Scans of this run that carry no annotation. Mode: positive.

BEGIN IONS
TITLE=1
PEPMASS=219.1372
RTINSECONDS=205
217.1049 100
150.0391 32
198.0297 29
192.0748 23
150.1195 22
176.0759 21
158.9211 21
216.9816 21
159.0867 16
173.0580 15
202.1529 14
215.9336 13
217.2513 12
132.0058 7
END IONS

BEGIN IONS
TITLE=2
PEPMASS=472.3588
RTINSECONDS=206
199.1174 100
243.1501 93
133.0893 89
470.2759 78
221.1366 75
395.0773 64
265.1751 57
469.7861 54
405.0984 53
124.0860 48
441.1319 48
450.2842 48
426.1288 47
309.1901 46
END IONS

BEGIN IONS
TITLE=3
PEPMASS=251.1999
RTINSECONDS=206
249.1200 100
191.0282 92
239.0735 79
249.1483 74
170.0116 72
144.1010 68
114.9645 66
150.0975 66
159.9612 64
232.0742 64
209.0711 60
191.0777 41
232.9358 11
END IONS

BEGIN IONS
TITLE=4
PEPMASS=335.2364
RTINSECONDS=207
242.9189 100
250.1573 92
229.9239 88
274.0429 88
123.1590 86
244.9948 86
279.1289 82
221.0802 80
278.0528 78
333.2173 77
263.0810 69
265.9903 69
172.1115 67
277.1776 67
END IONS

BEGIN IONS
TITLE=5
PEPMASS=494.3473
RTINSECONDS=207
491.7947 100
345.1149 95
483.2740 93
313.0861 90
492.8050 87
151.0373 80
199.1313 77
331.0380 77
402.0722 77
492.2581 77
177.1174 75
492.3009 75
224.0843 74
243.1577 74
END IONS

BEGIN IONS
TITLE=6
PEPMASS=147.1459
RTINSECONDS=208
136.0551 100
120.1110 85
105.9576 79
91.0871 75
121.9717 75
103.9571 74
130.0095 74
109.0832 72
130.9698 70
104.0086 69
128.9466 67
132.0742 67
99.9700 66
129.1184 66
END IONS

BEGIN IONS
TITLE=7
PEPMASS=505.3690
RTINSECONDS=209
502.8095 100
254.1441 95
252.1720 75
249.1465 74
272.1947 71
320.1896 60
386.7060 58
483.2845 54
502.5973 54
334.1693 52
155.0691 51
326.1183 51
209.0794 50
495.3004 48
END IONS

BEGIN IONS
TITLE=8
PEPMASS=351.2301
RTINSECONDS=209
235.0957 100
293.1322 96
341.6599 64
294.1310 62
349.1960 62
349.1665 61
294.1685 60
349.1294 60
234.0513 57
144.0554 52
289.1091 52
259.2352 49
304.1067 49
235.0630 48
END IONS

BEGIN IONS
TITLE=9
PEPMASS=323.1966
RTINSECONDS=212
321.1698 100
281.3138 78
276.1186 69
195.0670 64
287.1606 62
84.9339 59
161.0247 59
95.8671 55
191.8292 53
306.1262 51
141.0882 49
163.0738 49
321.2354 49
280.0704 47
END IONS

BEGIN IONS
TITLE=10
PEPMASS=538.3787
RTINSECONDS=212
536.3110 100
535.8104 95
535.3038 94
449.0055 86
302.0425 79
193.0879 73
357.2250 70
243.1546 64
409.0040 64
272.1990 63
525.1439 63
347.0026 61
287.0797 60
527.8009 60
END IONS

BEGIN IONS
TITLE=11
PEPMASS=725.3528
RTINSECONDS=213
617.3743 100
689.0918 90
315.1171 88
299.1205 87
451.2675 87
571.0444 87
707.2187 83
288.0918 78
705.5793 77
383.2118 75
723.2032 75
138.0676 73
401.2385 70
723.4333 67
END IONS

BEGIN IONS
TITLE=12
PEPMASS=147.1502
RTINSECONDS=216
130.0072 100
129.1160 64
132.0663 49
107.0746 48
133.9617 46
127.1364 45
144.9859 38
104.0126 36
131.0586 35
122.0177 26
124.1168 23
120.1109 9
END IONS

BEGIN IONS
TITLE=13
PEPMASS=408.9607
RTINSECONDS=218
317.1125 100
407.1979 95
407.2281 84
102.0697 74
403.8896 71
234.0849 65
188.0996 61
363.1118 58
375.2341 58
304.1104 56
249.1449 55
403.9175 55
401.2189 54
331.1177 52
END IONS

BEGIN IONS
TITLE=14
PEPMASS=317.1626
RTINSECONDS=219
315.2289 100
167.0642 64
283.1624 62
111.1250 54
133.0708 54
249.0822 54
209.0718 53
229.0529 52
185.0937 50
251.0960 50
297.0733 50
181.0260 49
260.0883 49
227.0697 48
END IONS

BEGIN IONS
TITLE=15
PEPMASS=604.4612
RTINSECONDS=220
596.6056 100
258.9632 72
287.1438 70
121.0834 68
316.1000 68
402.0963 68
134.9989 67
196.0604 66
393.1180 64
507.2834 59
249.1105 58
349.2023 58
221.1483 55
333.9006 55
END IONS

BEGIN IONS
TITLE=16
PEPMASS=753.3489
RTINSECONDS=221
415.2285 100
543.1976 90
613.4755 73
725.8120 68
311.0405 61
511.2932 61
147.0465 60
107.0479 58
633.9175 58
661.6931 58
156.0967 55
159.0865 54
337.1013 54
657.2529 52
END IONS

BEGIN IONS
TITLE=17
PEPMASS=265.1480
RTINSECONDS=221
205.0855 100
190.0633 41
156.0620 41
173.0621 38
263.1280 34
147.0433 32
159.0425 25
131.0519 25
247.1110 23
117.0702 23
206.0897 23
142.1064 22
223.9623 22
158.0393 22
END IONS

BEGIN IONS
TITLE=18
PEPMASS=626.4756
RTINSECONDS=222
287.1910 100
157.1077 99
224.0903 88
517.8378 86
603.7369 85
321.1183 83
193.0244 80
444.5435 77
624.8528 77
211.0984 76
343.1956 74
428.1889 73
313.0862 71
371.1331 68
END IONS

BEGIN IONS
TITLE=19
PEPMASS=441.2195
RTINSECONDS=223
133.0878 100
177.1141 93
146.0934 73
188.0980 73
124.0816 51
149.0851 51
439.2319 50
230.1595 49
436.7667 48
232.1197 42
232.0985 41
400.1280 41
166.0885 38
171.0691 37
END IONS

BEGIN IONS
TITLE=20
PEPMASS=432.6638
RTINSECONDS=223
122.8590 100
430.8654 88
149.0220 79
124.0860 78
155.1041 77
365.0674 75
190.1246 74
390.7115 74
161.0628 70
177.0567 69
400.3668 69
279.8409 68
399.3125 65
415.2531 65
END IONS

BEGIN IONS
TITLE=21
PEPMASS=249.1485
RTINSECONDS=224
178.0083 100
207.0477 89
223.0758 89
201.1214 84
209.9754 79
125.0987 73
151.0716 68
235.0480 66
247.0421 66
247.1297 66
115.0520 65
170.1257 63
107.0459 60
166.9588 60
END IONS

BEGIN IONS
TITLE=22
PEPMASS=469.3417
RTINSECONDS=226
467.2721 100
361.2148 55
295.7133 49
314.1255 45
265.1729 44
276.1512 43
287.1653 42
124.0792 41
126.1624 40
232.1332 40
243.1494 40
257.1604 39
336.9505 39
133.0896 38
END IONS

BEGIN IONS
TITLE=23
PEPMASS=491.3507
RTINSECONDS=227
232.1278 100
483.9521 66
307.1628 61
375.2227 61
188.0937 60
251.1370 59
323.8482 59
292.8531 58
431.2452 56
177.0936 55
309.1765 53
443.7132 53
190.0504 52
210.1109 52
END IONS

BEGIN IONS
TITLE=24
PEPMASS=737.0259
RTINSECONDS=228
734.4355 100
733.9349 65
315.8949 57
393.2522 55
737.0292 49
287.2079 48
121.0703 46
351.2133 44
366.1934 44
715.1574 44
100.8593 43
209.0854 43
643.1790 43
735.1315 41
END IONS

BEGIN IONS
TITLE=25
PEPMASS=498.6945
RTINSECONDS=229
133.0858 100
199.1275 90
491.2623 84
287.1656 77
254.1433 75
441.1497 65
164.1071 48
124.0881 48
483.9440 47
298.1751 45
278.8331 44
287.8320 44
221.1401 43
243.1577 43
END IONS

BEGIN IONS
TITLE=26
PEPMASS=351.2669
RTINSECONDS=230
349.1916 100
272.2833 71
291.1561 66
309.2706 66
289.1903 62
217.0778 61
151.0029 57
209.0852 57
312.1114 56
275.1670 54
281.8477 54
336.1071 54
340.6969 50
349.1553 50
END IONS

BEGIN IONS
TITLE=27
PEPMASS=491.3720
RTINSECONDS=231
294.8549 100
285.8344 92
423.5116 92
369.1306 88
98.0988 83
243.1451 80
401.1189 80
145.0673 77
232.1253 75
435.1208 74
238.1172 72
380.8588 72
403.8332 72
404.2292 72
END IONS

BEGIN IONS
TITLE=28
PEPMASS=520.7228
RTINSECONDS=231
265.1628 100
518.9717 73
177.1116 70
243.1525 70
155.0978 62
517.2615 57
291.1931 50
199.1263 47
234.1453 47
323.8616 46
434.2283 45
517.6500 45
367.8773 42
197.1172 40
END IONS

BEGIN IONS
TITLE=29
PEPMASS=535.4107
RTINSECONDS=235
165.0885 100
124.0833 97
331.2057 95
245.1300 82
227.0679 80
152.0428 79
518.2865 79
199.1279 75
490.1949 75
529.6132 75
244.1590 74
493.0051 74
506.1642 74
348.0534 72
END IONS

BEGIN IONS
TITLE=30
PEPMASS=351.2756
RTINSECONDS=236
270.8450 100
308.0831 98
242.0832 82
175.8524 80
349.1990 75
199.9924 73
135.1202 70
147.0862 70
189.1391 67
236.1605 63
211.0994 62
248.0855 62
260.1469 62
323.0829 60
END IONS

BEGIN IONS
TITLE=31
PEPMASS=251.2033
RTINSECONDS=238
131.0893 100
212.0804 87
208.1322 85
175.0353 80
120.0270 68
251.2039 65
101.9482 63
203.0682 62
249.1049 60
249.1492 60
123.1140 52
150.8257 47
END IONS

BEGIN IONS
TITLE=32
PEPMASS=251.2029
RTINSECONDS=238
154.1053 100
120.8413 88
149.9447 88
146.1150 80
171.0359 77
141.0158 74
176.9834 71
233.0820 68
172.1123 66
209.1004 66
150.0641 63
174.8745 60
176.1530 60
207.8823 60
END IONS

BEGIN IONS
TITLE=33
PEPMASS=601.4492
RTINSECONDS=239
265.1606 100
599.6904 72
190.1224 44
599.2701 42
357.4280 39
221.1429 35
364.4172 34
168.1030 34
549.3208 34
355.0509 32
371.6658 32
584.1937 32
133.0854 31
594.3268 31
END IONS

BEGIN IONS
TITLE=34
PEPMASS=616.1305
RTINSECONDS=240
582.6934 100
614.0150 83
614.3570 83
517.6955 82
612.6796 75
307.0179 71
459.1671 71
309.1902 67
613.3177 67
317.2327 65
519.7166 65
570.6719 65
614.6216 65
558.9732 64
END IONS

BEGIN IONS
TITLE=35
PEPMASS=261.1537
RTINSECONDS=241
204.9149 100
222.0638 98
194.9896 92
107.0857 91
158.0323 83
210.1602 79
157.0708 77
202.0483 75
221.0568 75
259.0747 75
181.7822 74
219.0233 70
246.2110 68
109.1005 66
END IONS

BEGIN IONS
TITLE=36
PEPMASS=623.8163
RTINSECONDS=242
265.1627 100
411.8973 48
329.8730 46
330.1079 39
613.1771 39
183.1152 39
181.0907 36
212.8165 35
133.0829 35
507.0397 34
243.1456 32
405.2093 32
532.4902 32
621.6461 32
END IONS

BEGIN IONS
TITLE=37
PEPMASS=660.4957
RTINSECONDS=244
658.7078 100
479.7996 99
651.7275 99
287.1641 84
485.7890 80
581.4650 80
221.1432 79
658.3907 79
656.2867 75
210.1143 70
308.1138 70
544.1609 69
309.1974 66
343.1032 61
END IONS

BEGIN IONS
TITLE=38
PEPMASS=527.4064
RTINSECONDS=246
243.1521 100
266.1661 73
447.2740 57
287.1881 54
367.8630 49
168.1083 47
175.0878 46
416.2588 46
496.1810 45
365.1433 44
133.0844 43
338.8600 43
516.1721 43
166.0918 42
END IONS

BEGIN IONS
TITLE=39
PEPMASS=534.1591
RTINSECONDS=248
531.3214 100
145.1044 76
528.3078 71
363.2183 67
235.8088 66
243.1615 66
287.1645 64
155.1049 62
146.0947 61
302.0948 61
376.2139 61
125.0551 58
205.0891 56
442.8039 56
END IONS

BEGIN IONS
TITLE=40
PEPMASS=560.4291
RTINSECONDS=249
243.1516 100
556.0743 57
542.3484 51
166.0944 50
294.8215 49
221.1357 48
319.9395 48
397.7630 48
232.1263 47
315.1742 46
424.7740 44
332.1181 43
352.6894 43
375.2266 43
END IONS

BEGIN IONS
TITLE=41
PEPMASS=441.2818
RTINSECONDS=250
439.2331 100
304.9999 84
384.1399 63
415.1516 62
439.2231 62
224.0018 61
197.0655 59
323.0971 58
425.3034 58
329.0216 57
269.0893 55
410.2324 55
276.0829 54
193.1192 50
END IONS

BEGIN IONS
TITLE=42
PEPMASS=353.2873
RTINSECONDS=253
351.2179 100
207.1346 69
271.1464 68
97.0662 64
323.9420 62
301.6735 55
331.8865 55
351.1861 54
122.9769 51
306.8969 49
241.0072 46
241.0999 46
227.0677 45
277.2183 44
END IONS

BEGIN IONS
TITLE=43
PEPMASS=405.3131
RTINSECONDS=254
387.2354 100
245.1390 30
388.2427 19
369.2299 19
290.1126 16
109.1072 15
217.1143 13
370.2441 13
356.1624 13
210.0832 12
109.9651 12
246.1433 12
403.2148 12
294.0606 11
END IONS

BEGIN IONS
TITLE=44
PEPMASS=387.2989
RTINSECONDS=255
295.1090 100
385.2564 100
248.0731 87
385.7213 87
183.0459 82
267.0178 80
373.2680 74
189.1146 70
147.1176 69
385.1861 69
194.9765 66
376.1914 66
111.0821 64
133.1041 62
END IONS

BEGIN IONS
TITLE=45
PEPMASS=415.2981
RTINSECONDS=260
413.2647 100
369.1183 68
149.1088 65
191.0715 61
174.1451 59
167.0688 55
305.1478 49
413.1844 49
303.1490 48
398.2182 47
227.1285 46
333.1763 45
413.2369 45
264.1171 43
END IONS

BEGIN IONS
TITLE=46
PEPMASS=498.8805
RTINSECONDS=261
243.1528 100
335.7271 63
191.7872 60
356.8065 54
280.1694 50
392.2413 48
475.1423 48
133.0831 46
188.1017 46
102.0683 45
203.8985 45
268.0312 45
314.7208 45
276.1475 42
END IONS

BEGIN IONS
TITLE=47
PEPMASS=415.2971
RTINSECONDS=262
247.1290 100
139.1143 92
355.0950 88
123.0439 75
355.2037 75
396.2753 73
361.7662 72
126.1017 68
383.2461 65
399.2316 63
102.1117 60
377.2130 60
398.2343 60
313.7440 58
END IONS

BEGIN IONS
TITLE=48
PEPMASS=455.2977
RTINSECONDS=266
290.8125 100
149.0626 91
452.5226 89
249.1157 88
211.1207 84
155.1008 81
251.1076 80
195.0718 77
242.0566 75
232.1317 73
168.0990 72
455.3035 72
219.7737 67
124.0810 64
END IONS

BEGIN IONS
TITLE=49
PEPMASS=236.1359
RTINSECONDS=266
184.0927 100
141.1279 96
219.0192 85
165.9903 84
160.9509 82
192.9735 82
195.0975 82
129.1269 80
161.0569 80
133.0840 78
194.1281 76
177.0845 73
191.1044 71
218.1308 69
END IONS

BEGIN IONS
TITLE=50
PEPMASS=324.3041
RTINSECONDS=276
285.2780 100
308.9336 59
305.1820 44
283.2580 39
290.1746 37
322.2086 35
203.8241 31
283.0872 31
194.1390 27
306.0482 27
253.0755 23
318.9916 22
285.3078 11
270.1000 9
END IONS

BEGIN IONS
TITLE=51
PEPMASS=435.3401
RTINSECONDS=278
433.2214 100
433.2501 88
336.1862 67
267.1652 62
415.2388 61
268.6991 59
285.9065 59
417.2401 59
392.9781 58
227.1467 54
225.0046 51
420.2571 50
433.2393 50
298.9749 49
END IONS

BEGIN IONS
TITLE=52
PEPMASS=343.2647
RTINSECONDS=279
240.2316 100
183.1818 20
241.2342 20
314.9851 19
323.2024 17
310.6812 15
341.0998 15
117.0663 15
242.2421 15
123.1164 14
211.1668 14
240.2026 14
260.9670 13
291.2060 12
END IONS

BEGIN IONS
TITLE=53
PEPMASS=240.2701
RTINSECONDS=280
179.0255 100
199.1077 95
171.9827 80
181.0812 80
205.0986 74
200.9964 70
151.0903 69
111.1495 66
119.0855 61
82.1114 59
183.1110 48
236.8039 44
END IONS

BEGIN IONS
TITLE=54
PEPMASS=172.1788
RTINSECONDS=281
154.9665 100
153.9579 98
146.1134 77
149.9430 77
114.0653 53
130.0088 49
END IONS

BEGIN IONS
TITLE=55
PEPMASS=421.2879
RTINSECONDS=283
419.2384 100
419.2639 63
361.0428 39
364.6890 37
338.9570 35
351.1011 35
378.1014 35
357.0578 34
392.6860 34
419.1440 34
382.2681 33
332.2321 33
399.0676 33
309.1949 31
END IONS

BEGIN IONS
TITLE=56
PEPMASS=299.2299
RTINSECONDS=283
240.2329 100
241.2346 35
297.2549 21
275.7932 21
237.9627 20
197.0830 19
141.1796 18
297.1539 18
257.2834 18
135.1183 17
180.0545 17
223.0953 16
244.9436 16
257.2509 16
END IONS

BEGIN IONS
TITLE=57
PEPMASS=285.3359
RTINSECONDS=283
240.2318 100
245.0838 51
243.9699 49
126.1036 45
110.0740 42
196.1763 42
149.1303 41
214.1639 41
242.2326 40
283.1841 40
123.0788 39
194.0037 39
228.2332 35
241.2336 35
END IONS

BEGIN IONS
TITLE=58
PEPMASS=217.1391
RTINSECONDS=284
177.1482 100
215.0886 100
98.0747 86
202.0015 74
215.1194 66
101.1086 64
149.0137 62
190.7796 53
END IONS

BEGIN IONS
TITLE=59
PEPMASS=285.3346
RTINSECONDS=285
283.1460 100
103.0807 52
240.1990 51
226.0170 50
240.2251 47
143.0176 46
203.1454 45
149.1326 44
231.1761 44
257.1619 42
135.1159 39
211.9188 37
246.0594 37
217.0824 36
END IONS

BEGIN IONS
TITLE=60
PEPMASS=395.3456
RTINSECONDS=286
393.2113 100
101.0725 54
263.1729 53
335.2488 50
393.1762 49
280.2417 48
335.2230 47
377.2346 47
265.1714 46
265.1455 45
300.7348 44
115.0405 43
380.2821 42
341.2498 40
END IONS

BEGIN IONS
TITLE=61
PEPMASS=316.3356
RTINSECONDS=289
280.2601 100
139.8870 36
274.1401 34
210.9786 33
278.2437 32
173.1326 31
258.1138 29
185.1196 29
155.1055 28
163.0932 26
106.0676 25
112.9016 25
227.0504 25
203.0236 24
END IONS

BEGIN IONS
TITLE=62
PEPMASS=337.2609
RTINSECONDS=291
335.2103 100
135.0050 50
335.1451 42
236.1308 38
334.2914 36
195.8225 35
274.9116 35
318.2101 35
269.9069 34
272.8832 33
276.0476 33
291.1242 33
166.8036 32
169.9379 31
END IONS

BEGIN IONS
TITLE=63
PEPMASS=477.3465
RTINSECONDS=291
475.2633 100
305.1645 55
244.0445 53
123.0854 51
444.9982 44
163.0373 43
333.0666 42
237.1500 42
95.0889 38
191.1013 38
436.1611 37
303.1657 36
363.9900 36
407.1769 34
END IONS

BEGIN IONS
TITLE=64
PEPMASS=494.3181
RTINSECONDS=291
434.1108 100
365.1487 86
478.2564 86
111.0740 81
293.2226 77
376.2426 74
235.1015 72
335.1359 70
409.1909 68
446.2961 68
159.1308 67
478.0171 67
450.8600 63
455.1499 63
END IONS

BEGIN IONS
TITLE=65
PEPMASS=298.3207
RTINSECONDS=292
280.2611 100
226.8915 57
281.2673 54
193.0259 49
197.1905 48
214.2221 44
219.8529 43
255.2685 41
203.0804 40
241.1778 40
294.8944 39
227.9954 37
256.9644 37
117.0791 36
END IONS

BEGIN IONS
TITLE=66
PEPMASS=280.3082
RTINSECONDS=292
270.0932 100
275.1359 84
250.2497 81
260.2344 81
128.8623 77
98.9534 71
278.1873 71
248.2406 68
257.9892 68
169.1295 66
209.1216 66
95.0869 61
160.0507 58
251.0819 58
END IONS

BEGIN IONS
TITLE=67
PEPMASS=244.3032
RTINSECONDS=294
205.1298 100
107.8599 93
111.0090 92
226.9034 81
96.0926 71
156.9645 65
171.0887 60
219.9856 60
242.1055 58
210.0692 57
188.0739 56
160.9834 54
132.9919 47
145.0881 42
END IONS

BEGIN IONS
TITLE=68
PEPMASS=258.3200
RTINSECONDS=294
186.0737 100
233.8857 96
231.0734 93
130.9986 79
219.2043 77
239.1549 67
256.2599 67
92.8803 63
103.0807 53
233.0041 53
211.0711 23
166.9809 12
END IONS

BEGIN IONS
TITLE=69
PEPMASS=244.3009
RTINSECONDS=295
164.8770 100
215.8008 96
97.9960 94
206.1774 92
242.1629 87
136.9821 79
187.0171 72
214.0943 72
214.9424 68
224.8817 41
199.0771 19
235.7766 9
END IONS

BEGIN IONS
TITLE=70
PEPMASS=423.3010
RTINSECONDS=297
421.2570 100
407.7647 45
296.1474 43
167.1024 42
245.1469 42
414.7492 42
107.0868 41
337.9842 41
357.2092 41
279.1515 38
367.9155 38
174.1637 37
149.1308 35
303.7213 34
END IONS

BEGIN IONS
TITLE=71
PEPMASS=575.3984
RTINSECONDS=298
573.2980 100
557.2954 72
227.1383 63
558.2927 58
228.1260 56
333.2242 56
180.1060 52
389.2372 52
249.1415 48
390.2035 47
289.0616 46
519.3185 46
273.0881 45
339.9407 45
END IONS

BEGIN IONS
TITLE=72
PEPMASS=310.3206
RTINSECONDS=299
253.2634 100
191.1408 95
292.2370 85
233.1482 82
275.1606 75
281.8780 75
99.0510 72
131.0564 71
161.0904 67
244.8515 67
225.1608 66
275.1969 66
152.0633 64
273.1805 61
END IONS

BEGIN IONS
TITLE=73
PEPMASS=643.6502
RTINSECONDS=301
626.5229 100
609.4983 99
265.1602 56
144.0818 53
373.6555 53
641.3246 52
339.7010 51
583.3970 49
548.4808 48
211.1186 43
564.4548 43
536.3098 42
504.8707 41
557.1937 41
END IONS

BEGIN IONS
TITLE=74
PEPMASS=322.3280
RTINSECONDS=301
143.0614 100
179.0690 97
313.7677 97
273.1181 95
314.2677 91
291.2514 90
277.2637 81
217.7557 78
265.2574 78
276.0888 78
277.0915 76
304.7507 76
305.7573 74
257.0679 67
END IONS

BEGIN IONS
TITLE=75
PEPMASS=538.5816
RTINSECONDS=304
509.9984 100
200.0815 57
498.4936 56
510.4980 54
298.9453 51
423.3075 51
172.1429 46
401.6656 45
477.8677 45
518.7256 42
304.1002 41
500.3567 41
243.0492 40
518.3134 40
END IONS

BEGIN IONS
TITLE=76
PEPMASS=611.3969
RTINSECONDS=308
289.1674 100
467.5337 90
135.0823 87
494.0263 87
159.1194 83
133.0917 82
547.9666 82
208.0139 80
480.7127 80
248.1257 78
464.1325 77
193.0661 72
229.0622 68
433.9978 68
END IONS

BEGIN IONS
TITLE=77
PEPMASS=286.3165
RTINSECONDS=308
268.2663 100
231.8986 32
266.1335 32
268.1205 29
117.0971 28
100.0805 28
144.1011 27
224.0191 27
101.8710 25
201.9803 25
259.8801 25
284.3291 25
227.0550 24
269.2611 24
END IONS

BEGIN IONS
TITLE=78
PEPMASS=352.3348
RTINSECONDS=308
294.2205 100
158.9763 93
220.1792 84
350.2018 84
334.1592 80
248.8973 77
112.9913 70
329.9606 68
311.1392 66
317.2122 66
174.9030 55
317.1307 52
112.0499 50
350.2539 45
END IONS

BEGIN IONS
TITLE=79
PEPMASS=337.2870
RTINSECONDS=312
184.9641 100
307.1093 86
277.1881 84
271.0313 83
245.9835 81
323.2188 76
335.2274 76
271.9231 71
321.2437 66
311.1464 63
257.0588 61
335.1744 61
306.1582 59
295.1838 53
END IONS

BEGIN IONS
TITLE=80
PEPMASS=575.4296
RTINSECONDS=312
369.2272 100
557.3248 87
540.3303 83
245.1375 75
570.6895 62
125.0998 61
387.2407 61
388.2368 60
149.0999 59
227.1292 57
455.4888 55
376.9559 48
230.9664 47
367.2418 47
END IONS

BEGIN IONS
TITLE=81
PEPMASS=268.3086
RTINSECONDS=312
141.1665 100
109.0979 72
252.8842 63
210.9832 62
260.0855 60
115.9653 57
186.0834 57
134.9968 56
222.1500 49
222.0343 47
END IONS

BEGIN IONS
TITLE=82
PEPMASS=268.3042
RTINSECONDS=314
250.2516 100
230.1323 83
133.9722 74
249.0573 65
215.0397 64
252.2672 60
195.0644 59
175.1398 58
225.1849 58
162.9774 56
246.9766 56
229.1042 55
238.2528 51
249.1358 50
END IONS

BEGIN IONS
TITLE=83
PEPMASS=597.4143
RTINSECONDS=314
595.3452 100
565.3492 84
354.1969 76
257.8791 70
473.0175 70
295.2245 65
556.4952 64
583.3640 61
155.0669 58
594.4113 58
254.8526 55
158.0769 54
438.0650 54
211.0700 53
END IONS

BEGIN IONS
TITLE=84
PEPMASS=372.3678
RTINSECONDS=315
268.2632 100
269.2673 28
253.1750 12
336.3047 10
267.9053 10
267.3064 10
351.7260 10
240.2347 10
267.8011 10
270.2743 10
124.1190 9
118.9365 9
280.9304 9
253.2170 9
END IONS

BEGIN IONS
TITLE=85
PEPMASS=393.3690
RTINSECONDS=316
126.0530 100
391.2123 93
268.2699 92
290.2405 79
193.0880 57
149.0218 52
161.0451 52
255.0654 52
217.1515 51
363.0250 49
259.0851 45
293.1905 45
330.9623 45
245.2193 43
END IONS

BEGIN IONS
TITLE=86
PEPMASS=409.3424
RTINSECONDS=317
407.1876 100
397.6959 82
218.9231 65
362.1574 63
388.2808 61
293.1053 59
369.1695 59
366.6697 58
370.9647 58
391.2938 58
343.8449 56
210.0534 54
301.1236 54
327.0897 54
END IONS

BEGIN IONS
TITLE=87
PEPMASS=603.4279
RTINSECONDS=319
415.2332 100
585.3279 76
567.3182 69
227.1296 51
397.2233 44
586.3315 35
549.3075 31
416.2395 29
587.3263 27
399.2373 26
576.3359 25
397.3075 24
171.1072 23
413.2247 23
END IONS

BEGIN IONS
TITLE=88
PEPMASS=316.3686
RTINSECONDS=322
241.1058 100
264.0606 98
97.0712 82
226.1150 82
269.2657 82
314.3354 82
268.0883 80
279.2261 80
300.2963 80
295.1090 78
109.1064 74
282.2840 72
314.1513 70
127.0068 60
END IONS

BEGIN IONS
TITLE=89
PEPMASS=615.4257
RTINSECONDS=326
613.3230 100
613.3508 57
597.3342 56
334.9026 52
607.6667 52
612.3352 45
613.3372 43
257.1233 42
353.0533 40
393.2222 40
185.9074 38
364.1379 38
419.4984 37
474.9382 37
END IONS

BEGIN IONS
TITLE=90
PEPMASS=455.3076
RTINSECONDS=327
352.0071 100
142.9930 91
419.3230 89
131.0000 87
284.0782 85
393.2220 85
407.1648 78
413.2741 76
451.9931 74
453.3477 72
266.2023 67
267.1576 67
453.2079 67
395.2725 63
END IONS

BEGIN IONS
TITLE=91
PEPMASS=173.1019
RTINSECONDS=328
132.0063 100
81.0519 60
116.1264 51
171.0620 50
171.0932 47
155.1097 42
133.9290 38
140.9543 38
END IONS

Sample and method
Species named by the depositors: Homo sapiens
Acquired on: maXis
Dataset: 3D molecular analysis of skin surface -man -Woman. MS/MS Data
